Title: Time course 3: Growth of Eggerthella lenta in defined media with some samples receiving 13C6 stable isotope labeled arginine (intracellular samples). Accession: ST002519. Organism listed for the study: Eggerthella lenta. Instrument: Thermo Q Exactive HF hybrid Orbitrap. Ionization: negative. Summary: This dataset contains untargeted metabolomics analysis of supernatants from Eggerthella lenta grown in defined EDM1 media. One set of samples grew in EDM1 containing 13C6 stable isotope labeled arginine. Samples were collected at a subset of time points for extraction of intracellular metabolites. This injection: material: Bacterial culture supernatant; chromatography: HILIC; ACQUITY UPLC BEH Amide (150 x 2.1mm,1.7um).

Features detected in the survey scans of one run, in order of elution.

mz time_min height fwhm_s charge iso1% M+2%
114.949 8.61 2.3e4 5 - - -
112.041 8.61 2.2e4 10 - - -
466.065 8.61 2.1e4 4 - - -
271.995 8.61 1.9e4 4 - - -
85.999 8.61 1.8e4 5 - - -
275.920 8.61 1.7e4 5 - - -
359.968 8.61 1.5e4 9 - - -
142.968 8.61 1.4e4 8 - - -
350.006 8.62 1.7e5 5 1 15 -
299.047 8.62 1.6e5 6 - - -
141.960 8.62 1.5e5 5 - - -
247.034 8.62 1.4e5 6 - - -
290.969 8.62 1.2e5 6 - - -
245.963 8.62 1.2e5 6 1 16 -
262.998 8.62 1.0e5 6 - - -
240.010 8.62 1.0e5 8 - - -
179.056 8.62 8.2e4 8 - - -
132.067 8.62 7.5e4 8 - - -
222.044 8.62 7.4e4 7 - - -
376.991 8.62 5.8e4 8 - - -
242.969 8.62 5.1e4 7 - - -
231.994 8.62 5.1e4 9 - - -
436.028 8.62 4.7e4 6 - - -
323.038 8.62 4.3e4 5 - - -
259.995 8.62 3.9e4 5 - - -
293.176 8.62 3.3e4 7 - - -
88.004 8.62 3.3e4 8 - - -
389.014 8.62 3.0e4 5 - - -
212.990 8.62 2.8e4 4 - - -
291.982 8.62 2.6e4 9 - - -
160.971 8.62 2.4e4 5 - - -
299.963 8.62 2.0e4 5 - - -
360.975 8.62 2.0e4 7 - - -
315.022 8.62 2.0e4 5 - - -
85.004 8.62 1.9e4 3 - - -
383.009 8.62 1.9e4 7 - - -
307.008 8.62 1.9e4 5 - - -
278.001 8.62 1.8e4 5 - - -
140.012 8.62 1.8e4 4 - - -
126.020 8.62 1.6e4 9 - - -
118.030 8.62 1.5e4 15 - - -
527.002 8.62 1.5e4 3 - - -
184.979 8.62 1.4e4 3 - - -
161.994 8.63 1.3e5 8 - - -
298.974 8.63 9.7e4 6 - - -
118.927 8.63 5.9e4 31 - - -
297.966 8.63 4.2e4 6 - - -
187.997 8.63 4.0e4 8 - - -
78.959 8.63 3.5e4 9 - - -
345.028 8.63 3.1e4 6 - - -
198.077 8.63 2.8e4 4 - - -
198.958 8.63 1.7e4 5 - - -
63.993 8.63 1.6e4 8 - - -
274.974 8.64 4.9e4 7 - - -
304.985 8.64 4.6e4 6 - - -
300.972 8.64 3.6e4 5 - - -
258.979 8.64 3.6e4 11 - - -
163.991 8.64 3.0e4 10 - - -
504.016 8.64 2.0e4 5 - - -
184.964 8.64 1.9e4 8 - - -
154.928 8.64 1.8e4 6 - - -
195.929 8.64 1.8e4 8 - - -
196.976 8.65 1.2e5 3 - - -
223.994 8.65 8.9e4 8 - - -
231.866 8.65 7.0e4 13 - - -
193.931 8.65 5.1e4 7 - - -
231.943 8.65 4.8e4 6 - - -
231.946 8.65 3.9e4 6 - - -
187.958 8.65 3.7e4 8 - - -
312.951 8.65 3.1e4 8 - - -
362.876 8.65 3.0e4 10 1 27 -
246.962 8.65 2.7e4 7 - - -
248.958 8.65 2.4e4 5 - - -
231.906 8.65 2.4e4 9 - - -
204.987 8.65 1.9e4 8 - - -
267.953 8.65 1.8e4 6 - - -
234.935 8.65 1.7e4 4 - - -
114.020 8.65 1.5e4 13 - - -
229.981 8.65 1.5e4 7 - - -
275.958 8.65 1.4e4 5 - - -
131.046 8.66 8.2e4 4 - - -
154.062 8.66 8.0e4 3 - - -
197.068 8.66 7.2e4 3 - - -
243.953 8.66 5.9e4 6 - - -
245.076 8.66 3.6e4 6 - - -
229.908 8.66 2.6e4 6 - - -
94.981 8.66 1.9e4 6 - - -
137.036 8.66 1.8e4 6 - - -
118.027 8.66 1.7e4 4 - - -
329.978 8.66 1.6e4 4 - - -
156.030 8.66 1.4e4 5 - - -
194.906 8.67 2.4e5 6 - - -
248.922 8.67 1.7e5 6 - - -
197.963 8.67 3.9e4 5 - - -
221.903 8.67 3.4e4 5 - - -
109.030 8.67 3.0e4 55 - - -
181.947 8.67 2.5e4 5 - - -
307.998 8.67 2.3e4 8 - - -
249.922 8.67 2.2e4 6 - - -
117.925 8.67 1.9e4 7 - - -
156.013 8.67 1.7e4 29 - - -
148.970 8.67 1.7e4 5 - - -
262.055 8.67 1.5e4 5 - - -
145.051 8.67 1.5e4 6 - - -
134.895 8.69 2.4e5 5 - - -
117.919 8.69 7.1e4 7 - - -
119.947 8.69 5.7e4 6 - - -
118.924 8.69 5.0e4 6 - - -
201.906 8.69 4.8e4 5 - - -
195.906 8.69 3.8e4 6 - - -
135.895 8.69 3.0e4 5 - - -
196.895 8.69 2.8e4 4 - - -
161.914 8.69 2.6e4 4 - - -
189.997 8.69 2.5e4 4 - - -
171.911 8.69 2.3e4 5 - - -
249.966 8.69 2.2e4 9 - - -
186.039 8.69 2.0e4 4 - - -
203.029 8.69 2.0e4 4 - - -
212.019 8.69 1.9e4 15 - - -
301.937 8.69 1.6e4 4 - - -
117.056 8.69 1.6e4 6 - - -
229.901 8.69 1.5e4 3 - - -
298.941 8.69 1.4e4 4 - - -
200.974 8.69 1.4e4 6 - - -
136.863 8.69 1.4e4 4 - - -
223.909 8.70 5.0e4 4 - - -
214.880 8.70 2.2e4 4 - - -
258.916 8.70 2.2e4 4 - - -
121.944 8.70 1.8e4 6 - - -
162.839 8.70 1.7e4 4 - - -
143.916 8.70 1.5e4 4 - - -
317.953 8.70 1.5e4 4 - - -
116.953 8.70 1.5e4 4 - - -
271.948 8.70 1.4e4 4 - - -
213.880 8.71 1.5e5 4 - - -
163.898 8.71 8.5e4 5 - - -
136.892 8.71 7.0e4 6 - - -
177.903 8.71 6.9e4 4 - - -
129.976 8.71 5.7e4 5 - - -
160.936 8.71 5.1e4 6 - - -
273.891 8.71 4.5e4 4 - - -
115.945 8.71 3.5e4 4 - - -
165.895 8.71 3.1e4 4 - - -
199.851 8.71 2.5e4 4 - - -
192.900 8.71 2.3e4 4 - - -
316.909 8.71 2.2e4 4 - - -
188.933 8.71 2.1e4 6 - - -
184.916 8.71 1.5e4 4 - - -
273.070 8.71 1.5e4 3 - - -
234.955 8.71 1.4e4 5 - - -
187.861 8.71 1.3e4 3 - - -
217.953 8.72 8.2e4 6 - - -
301.113 8.72 6.1e4 2 - - -
390.871 8.72 5.2e4 15 - - -
119.908 8.72 3.6e4 5 - - -
171.947 8.72 2.6e4 6 - - -
231.024 8.72 2.5e4 3 - - -
141.031 8.72 1.6e4 6 - - -
129.936 8.73 1.3e5 3 - - -
174.926 8.73 9.0e4 6 - - -
144.030 8.73 2.8e4 2 - - -
175.925 8.73 1.9e4 8 - - -
310.126 8.74 1.1e5 12 - - -
174.737 8.76 1.7e5 5 - - -
173.443 8.76 1.5e5 5 - - -
102.932 8.76 5.9e4 19 - - -
114.056 8.77 2.4e5 4 - - -
87.548 8.77 1.3e5 2 - - -
158.939 8.77 1.0e5 4 - - -
113.072 8.77 8.8e4 3 - - -
83.979 8.77 5.5e4 4 - - -
147.030 8.78 2.3e5 10 - - -
320.019 8.78 9.9e4 5 - - -
71.014 8.78 8.9e4 4 - - -
355.028 8.81 1.3e5 3 - - -
101.934 8.82 1.8e5 40 - - -
91.019 8.82 5.8e4 6 - - -
259.105 8.82 2.8e4 6 - - -
129.936 8.83 1.7e5 10 - - -
233.930 8.83 9.5e4 22 - - -
387.141 8.83 8.5e4 6 - - -
136.033 8.83 7.8e4 20 - - -
73.030 8.83 5.0e4 6 - - -
280.115 8.83 3.5e4 4 - - -
185.947 8.84 4.2e4 22 - - -
288.082 8.85 1.5e5 8 - - -
580.201 8.85 3.9e4 5 - - -
163.025 8.85 3.3e4 8 - - -
157.931 8.85 3.2e4 19 - - -
145.927 8.85 1.9e4 20 - - -
258.081 8.85 1.8e4 4 - - -
210.065 8.86 2.2e5 17 - - -
130.051 8.86 1.7e5 31 - - -
578.200 8.86 1.5e5 6 - - -
174.926 8.86 8.6e4 16 1 15 -
212.063 8.86 7.2e4 13 - - -
233.936 8.86 6.6e4 19 - - -
568.245 8.86 6.0e4 7 1 24 -
90.988 8.86 6.0e4 16 - - -
231.869 8.86 4.3e4 2 - - -
